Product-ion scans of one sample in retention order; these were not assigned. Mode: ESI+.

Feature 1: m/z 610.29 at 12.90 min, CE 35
592.35 3; 578.38 8; 577.32 22; 450.35 3; 449.25 19; 448.20 93; 436.22 12; 434.27 3; 399.38 5; 398.26 22; 397.20 100; 395.29 4; 368.14 9; 366.25 4; 365.22 10; 236.15 7; 224.20 3; 195.18 15

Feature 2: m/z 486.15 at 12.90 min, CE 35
324.06 13; 323.05 100; 304.94 6; 146.04 8

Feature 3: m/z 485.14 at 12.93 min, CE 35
323.10 100; 305.13 7; 146.13 12

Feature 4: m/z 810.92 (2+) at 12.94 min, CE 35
1222.59 5; 1221.55 8; 1165.57 13; 1164.63 17; 1065.59 10; 793.59 8; 788.52 8; 787.87 13; 737.62 22; 736.67 100; 728.16 7; 723.11 8; 722.39 5; 681.55 6; 680.53 31; 679.90 32; 666.75 11; 665.88 10

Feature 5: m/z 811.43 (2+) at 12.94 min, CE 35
1222.59 8; 1221.56 10; 1165.54 14; 1164.60 23; 1066.57 8; 1065.60 16; 793.85 10; 792.93 7; 789.02 9; 788.12 28; 738.10 11; 737.09 100; 736.35 96; 727.68 7; 722.53 24; 681.04 23; 680.04 89; 666.10 30

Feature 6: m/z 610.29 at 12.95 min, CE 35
592.34 3; 578.40 11; 577.28 26; 450.51 2; 449.24 24; 448.22 86; 436.28 14; 399.44 3; 398.30 19; 397.25 100; 369.30 3; 368.16 12; 366.21 4; 365.26 13; 236.22 8; 224.22 4; 195.16 14; 174.26 3

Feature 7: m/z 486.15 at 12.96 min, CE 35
324.10 11; 323.11 100; 304.99 6; 146.12 11

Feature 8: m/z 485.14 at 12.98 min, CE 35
323.06 100; 305.13 5; 146.03 12

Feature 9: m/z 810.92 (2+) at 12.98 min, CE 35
1222.54 5; 1221.60 11; 1166.69 4; 1165.59 11; 1164.57 19; 1066.57 5; 1065.62 10; 994.57 4; 793.27 8; 788.59 12; 787.90 11; 737.51 17; 736.65 100; 727.88 4; 722.62 13; 681.06 7; 680.14 48; 666.13 15

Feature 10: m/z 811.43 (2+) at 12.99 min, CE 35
1222.57 6; 1221.53 7; 1166.67 4; 1165.69 10; 1164.55 22; 1066.59 6; 1065.57 9; 794.00 8; 793.14 6; 788.12 21; 737.59 18; 736.61 100; 722.96 7; 722.35 5; 681.10 8; 680.14 57; 666.58 9; 665.87 8

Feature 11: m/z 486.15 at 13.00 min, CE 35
324.12 13; 323.08 100; 304.98 7; 146.10 10

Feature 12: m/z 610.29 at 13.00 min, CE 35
592.38 4; 578.29 9; 577.33 27; 449.36 22; 448.25 100; 436.20 16; 398.30 27; 397.30 98; 396.61 11; 395.30 4; 369.31 4; 368.24 13; 366.34 5; 365.28 13; 348.28 3; 236.33 9; 195.17 17; 174.27 3

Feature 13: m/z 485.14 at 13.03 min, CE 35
323.08 100; 304.98 8; 146.07 13

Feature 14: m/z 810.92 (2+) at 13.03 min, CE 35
1222.64 4; 1221.58 8; 1166.56 5; 1165.55 12; 1164.58 15; 1065.45 7; 793.31 9; 788.55 13; 787.81 6; 737.60 17; 736.64 100; 727.60 5; 723.32 8; 722.44 9; 680.88 7; 680.06 56; 666.75 10; 665.88 8

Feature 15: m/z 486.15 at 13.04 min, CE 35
324.20 12; 323.09 100; 304.96 6; 146.05 10

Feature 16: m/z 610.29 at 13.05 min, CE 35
592.33 3; 578.37 6; 577.28 22; 449.32 22; 448.32 95; 436.35 11; 435.73 4; 399.41 3; 398.37 20; 397.28 100; 395.35 3; 369.30 3; 368.19 11; 366.39 4; 365.33 11; 236.20 7; 224.27 3; 195.17 16

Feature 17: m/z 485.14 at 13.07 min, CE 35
323.08 100; 305.05 8; 146.17 14

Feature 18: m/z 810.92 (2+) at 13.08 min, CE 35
1222.57 5; 1221.67 9; 1166.58 6; 1165.49 12; 1164.55 20; 1066.63 6; 1065.50 7; 793.24 7; 788.80 9; 787.94 10; 737.54 24; 736.62 100; 728.01 8; 722.68 13; 680.58 39; 679.86 35; 666.52 14; 665.90 15

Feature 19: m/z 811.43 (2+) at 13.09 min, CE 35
1222.69 5; 1221.71 9; 1165.63 13; 1164.58 19; 1066.52 4; 1065.49 6; 793.62 7; 789.11 6; 788.08 17; 737.60 19; 736.61 100; 727.80 8; 723.05 10; 722.41 10; 680.68 38; 679.84 42; 666.54 10; 665.86 10

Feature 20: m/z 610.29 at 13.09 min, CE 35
591.30 3; 579.43 3; 578.40 5; 577.36 17; 450.28 6; 449.29 27; 448.29 100; 436.21 10; 434.22 4; 399.25 4; 398.28 26; 397.27 99; 369.29 3; 368.26 10; 366.32 4; 365.20 12; 236.22 7; 195.15 19

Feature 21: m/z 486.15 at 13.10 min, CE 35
324.07 13; 323.02 100; 305.01 6; 146.09 9

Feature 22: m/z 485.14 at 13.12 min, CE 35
323.08 100; 304.91 7; 146.09 12

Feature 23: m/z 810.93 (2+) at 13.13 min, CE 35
1222.63 4; 1221.60 10; 1165.55 13; 1164.63 19; 1066.62 5; 1065.55 12; 994.52 4; 793.63 6; 788.55 8; 787.88 9; 737.49 23; 736.62 100; 727.73 5; 723.36 4; 722.64 14; 681.09 13; 680.05 59; 666.09 19

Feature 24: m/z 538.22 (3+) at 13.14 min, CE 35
756.56 9; 755.75 13; 751.50 24; 750.61 72; 742.59 24; 741.73 20; 733.00 7; 652.00 22; 644.11 8; 643.23 8; 527.84 13; 526.85 100; 523.76 12; 522.93 7; 520.91 25; 517.58 10; 471.62 8; 311.29 9

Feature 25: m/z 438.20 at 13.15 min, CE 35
421.27 15; 420.20 100

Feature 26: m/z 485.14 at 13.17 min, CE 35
323.03 100; 305.22 5; 146.11 12

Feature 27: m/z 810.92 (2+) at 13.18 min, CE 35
1221.70 9; 1165.56 14; 1164.59 17; 1066.54 5; 1065.58 7; 994.55 5; 794.12 5; 793.16 7; 788.17 15; 737.55 17; 736.66 100; 728.09 6; 722.66 18; 681.60 5; 680.58 27; 679.84 31; 666.62 9; 665.82 12

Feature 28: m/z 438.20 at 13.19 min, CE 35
421.33 14; 420.21 100

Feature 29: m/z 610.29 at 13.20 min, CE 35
592.38 4; 578.32 8; 577.30 24; 450.32 5; 449.27 21; 448.29 90; 437.22 3; 436.19 16; 399.29 3; 398.32 25; 397.25 100; 369.29 3; 368.36 7; 366.29 5; 365.23 12; 236.26 8; 224.10 3; 195.09 18

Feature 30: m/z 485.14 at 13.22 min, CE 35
323.05 100; 305.10 7; 146.06 15

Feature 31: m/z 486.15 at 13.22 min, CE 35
324.19 11; 323.10 100; 305.05 5; 146.17 9

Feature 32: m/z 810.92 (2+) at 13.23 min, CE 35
1222.62 6; 1221.62 10; 1165.69 14; 1164.60 18; 1066.53 6; 1065.49 8; 994.60 4; 793.20 8; 788.68 8; 787.91 10; 737.65 15; 736.68 100; 727.65 6; 723.63 4; 722.63 14; 680.96 6; 680.12 58; 666.18 17

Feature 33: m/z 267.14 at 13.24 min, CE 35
257.98 5; 254.17 3; 250.10 20; 249.09 100; 240.05 2; 238.03 2; 202.00 3; 105.01 56; 87.09 18

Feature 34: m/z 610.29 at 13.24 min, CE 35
592.32 4; 578.30 10; 577.31 22; 450.30 4; 449.27 30; 448.23 100; 436.26 11; 434.16 4; 413.22 4; 399.23 3; 398.31 27; 397.20 100; 395.36 4; 368.21 15; 366.25 6; 365.26 12; 236.20 9; 195.18 17

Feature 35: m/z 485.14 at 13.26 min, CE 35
323.11 100; 304.96 7; 146.10 15

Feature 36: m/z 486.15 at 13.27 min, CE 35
324.04 11; 323.03 100; 305.00 6; 146.12 9

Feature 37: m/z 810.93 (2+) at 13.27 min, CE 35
1222.67 11; 1221.57 14; 1165.61 18; 1164.58 26; 1065.64 16; 794.11 12; 793.24 9; 789.25 8; 788.21 19; 737.95 12; 737.12 83; 736.34 100; 727.73 12; 722.68 18; 681.47 9; 680.52 60; 679.78 57; 666.12 25

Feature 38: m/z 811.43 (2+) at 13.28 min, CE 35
1222.63 9; 1221.66 18; 1165.61 30; 1164.55 30; 1065.53 12; 994.50 8; 793.79 14; 789.06 14; 788.13 31; 738.17 10; 737.13 92; 736.41 100; 727.76 11; 722.72 31; 680.99 18; 680.08 96; 667.22 9; 666.11 26

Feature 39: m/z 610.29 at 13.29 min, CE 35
592.51 4; 591.39 3; 578.33 7; 577.33 23; 450.28 5; 449.21 25; 448.25 100; 436.33 12; 399.39 4; 398.26 22; 397.30 97; 396.55 9; 395.26 3; 368.23 12; 366.27 4; 365.30 11; 236.32 8; 195.25 16

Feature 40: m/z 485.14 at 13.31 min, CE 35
323.08 100; 305.00 8; 146.12 14

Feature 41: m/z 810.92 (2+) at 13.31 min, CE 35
1222.63 5; 1221.66 8; 1165.55 10; 1164.50 16; 1066.63 6; 1065.49 8; 793.77 4; 792.93 6; 789.17 4; 788.14 16; 738.09 4; 737.46 14; 736.64 100; 727.67 6; 722.71 16; 681.09 11; 680.09 60; 666.09 13

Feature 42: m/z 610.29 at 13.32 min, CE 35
592.32 5; 578.43 8; 577.36 26; 449.29 26; 448.27 99; 436.25 13; 434.35 4; 399.38 4; 398.31 27; 397.32 100; 396.48 10; 369.37 4; 368.28 12; 366.26 6; 365.19 17; 236.35 9; 224.27 4; 195.18 17

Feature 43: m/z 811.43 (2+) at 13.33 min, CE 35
1222.69 6; 1221.59 13; 1166.65 9; 1165.63 20; 1164.57 32; 1066.65 7; 1065.58 14; 994.56 7; 794.05 6; 789.20 9; 788.14 21; 737.16 100; 736.43 83; 727.83 14; 722.71 25; 681.00 21; 680.11 94; 666.08 24

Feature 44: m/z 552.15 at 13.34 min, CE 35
535.22 2; 534.21 9; 424.06 7; 423.06 53; 335.08 11; 334.05 100; 324.26 9; 317.18 6; 305.99 14; 231.06 8

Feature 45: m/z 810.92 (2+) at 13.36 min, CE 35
1222.71 5; 1221.65 8; 1165.62 13; 1164.67 19; 1066.59 5; 1065.52 6; 793.63 9; 792.90 5; 788.98 5; 788.11 15; 737.57 20; 736.64 100; 727.80 6; 723.09 10; 722.25 6; 680.57 29; 679.88 37; 666.06 17

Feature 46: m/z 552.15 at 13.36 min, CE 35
535.13 3; 534.17 14; 424.08 8; 423.11 67; 405.19 2; 335.07 14; 334.07 100; 325.47 2; 324.44 14; 317.19 4; 306.08 17; 231.17 10

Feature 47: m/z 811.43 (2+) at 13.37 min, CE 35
1222.72 5; 1221.65 7; 1165.61 10; 1164.62 13; 1066.56 5; 1065.52 8; 793.48 5; 788.16 15; 738.09 6; 737.46 17; 736.64 100; 727.79 5; 723.15 8; 722.44 7; 681.08 13; 680.10 53; 667.04 6; 666.17 17

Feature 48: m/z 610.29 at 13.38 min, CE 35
592.28 5; 578.31 8; 577.33 21; 450.36 5; 449.26 22; 448.25 92; 436.20 10; 399.21 4; 398.29 25; 397.19 100; 395.36 4; 369.31 4; 368.18 9; 366.33 6; 365.24 13; 236.26 6; 195.13 19; 174.12 4

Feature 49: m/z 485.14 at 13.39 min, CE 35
430.70 6; 417.10 2; 324.22 4; 323.07 100; 304.84 4; 146.06 12

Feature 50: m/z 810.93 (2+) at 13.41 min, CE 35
1222.70 5; 1221.62 8; 1166.53 5; 1165.60 11; 1164.63 20; 1065.52 9; 994.48 4; 793.62 9; 788.16 20; 737.62 17; 736.64 100; 728.47 5; 723.71 5; 722.61 19; 681.11 14; 680.12 59; 667.00 6; 666.16 15

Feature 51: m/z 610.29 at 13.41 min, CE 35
593.34 3; 592.32 4; 578.30 9; 577.30 28; 450.45 4; 449.30 24; 448.28 100; 437.39 3; 436.26 14; 434.17 3; 398.35 24; 397.25 98; 395.54 3; 368.36 14; 366.23 5; 365.28 14; 236.17 8; 195.18 15

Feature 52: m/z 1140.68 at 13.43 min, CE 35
1124.66 4; 1123.73 5; 1122.68 17; 1121.72 42; 1113.16 3; 1084.69 7; 1083.65 22; 1082.70 51; 1081.64 100; 1054.69 3; 1053.69 4; 1010.65 6

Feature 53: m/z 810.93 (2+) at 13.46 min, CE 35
1222.64 7; 1221.58 11; 1166.66 5; 1165.58 11; 1164.59 19; 1066.59 5; 1065.60 7; 994.44 6; 794.01 6; 793.15 8; 788.88 4; 788.09 16; 737.55 19; 736.59 100; 722.70 21; 680.97 12; 680.10 58; 666.09 16

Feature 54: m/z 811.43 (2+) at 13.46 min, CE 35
1222.73 4; 1221.71 8; 1165.60 9; 1164.65 15; 1066.60 5; 1065.51 8; 994.53 5; 793.20 8; 789.00 4; 788.05 17; 737.66 22; 736.65 100; 727.70 6; 723.06 9; 722.40 8; 681.04 16; 680.11 55; 666.10 16

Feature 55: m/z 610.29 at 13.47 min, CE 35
592.36 3; 578.42 8; 577.34 26; 450.30 4; 449.34 24; 448.31 89; 437.32 3; 436.19 15; 399.39 5; 398.39 30; 397.29 100; 395.33 5; 368.35 8; 367.49 4; 366.38 3; 365.25 13; 236.25 8; 195.15 14

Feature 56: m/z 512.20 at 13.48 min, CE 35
495.16 15; 494.21 32; 478.08 4; 476.26 5; 467.34 5; 466.31 7; 454.00 5; 452.85 11; 441.28 25; 431.00 4; 424.21 20; 423.12 100; 396.37 6; 395.28 45; 330.24 14; 241.14 11; 227.28 4; 213.38 4

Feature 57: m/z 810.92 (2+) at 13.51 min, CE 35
1222.55 7; 1221.66 10; 1166.67 5; 1165.61 13; 1164.60 22; 1065.59 10; 792.93 7; 788.75 6; 788.04 17; 737.62 26; 736.64 100; 727.64 7; 723.17 9; 722.29 11; 681.04 17; 680.05 66; 666.50 8; 665.87 14

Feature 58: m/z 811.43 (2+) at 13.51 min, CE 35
1222.70 6; 1221.64 7; 1165.57 9; 1164.59 16; 1065.49 8; 994.44 4; 793.95 6; 793.17 8; 788.91 8; 787.96 13; 737.57 18; 736.64 100; 727.66 6; 722.69 15; 681.08 11; 680.07 60; 667.03 5; 666.12 15

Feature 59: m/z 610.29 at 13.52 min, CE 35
592.37 4; 591.34 3; 578.42 9; 577.30 21; 450.35 4; 449.25 22; 448.23 93; 436.16 13; 399.41 3; 398.32 25; 397.19 100; 395.32 3; 368.36 7; 366.18 5; 365.22 12; 236.31 5; 195.26 16; 174.19 4

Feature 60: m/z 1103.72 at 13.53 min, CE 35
1085.78 8; 1084.72 10; 1083.53 25; 1044.47 19; 1043.46 33; 893.50 6; 892.52 20; 834.35 8; 667.40 11; 666.29 42; 665.32 100; 648.34 13; 647.38 26; 637.42 7; 607.26 12; 486.24 12; 485.40 13; 339.21 6

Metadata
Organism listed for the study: Glycine max
MS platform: LTQ-FT (Thermo Fisher Scientific)
This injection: tissue: green seed; cultivar: Kamogawashichiri; organism: Glycine max
Project: Comparison of seed metabolites among soybean varieties
